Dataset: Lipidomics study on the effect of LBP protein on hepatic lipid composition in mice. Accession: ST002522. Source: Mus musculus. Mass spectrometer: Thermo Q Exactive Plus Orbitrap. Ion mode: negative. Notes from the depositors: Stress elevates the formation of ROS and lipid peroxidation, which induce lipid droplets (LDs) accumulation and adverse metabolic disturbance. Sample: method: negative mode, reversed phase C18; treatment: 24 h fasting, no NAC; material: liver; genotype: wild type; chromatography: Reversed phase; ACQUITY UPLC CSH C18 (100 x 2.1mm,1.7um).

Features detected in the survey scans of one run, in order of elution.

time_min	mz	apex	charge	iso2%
20.82	764.5227	2.2e5	1	-
20.82	582.5110	1.8e5	-	-
20.82	878.5929	1.7e5	1	-
20.82	857.6758	1.7e5	1	-
20.82	831.6606	1.5e5	-	-
20.82	264.0300	1.5e5	-	-
20.82	778.5613	1.4e5	-	-
20.82	680.6205	1.3e5	1	-
20.82	859.6899	1.2e5	-	-
20.82	222.8777	1.2e5	-	-
20.82	834.5282	1.1e5	1	-
20.82	740.5234	1.1e5	-	-
20.82	806.5943	1.1e5	1	-
20.82	870.5476	1.0e5	-	-
20.82	371.9008	9.9e4	-	-
20.82	690.6051	8.0e4	1	-
20.82	294.1789	8.0e4	-	-
20.82	439.8882	7.6e4	-	-
20.82	540.3307	7.1e4	-	-
20.84	650.8682	6.9e4	-	-
20.84	718.8552	5.8e4	-	-
20.91	226.9658	6.3e4	-	-
20.93	225.8970	7.1e5	-	-
20.93	239.9491	6.4e5	-	-
20.93	352.8536	2.0e5	-	-
20.93	220.8770	6.0e4	-	-
20.98	885.5505	1.8e5	1	-
21.00	667.6081	7.1e4	-	-
21.03	362.9408	1.1e5	1	13
21.10	582.8810	7.0e4	-	-
21.29	850.5610	4.4e5	1	29
22.67	215.0138	8.4e4	-	-
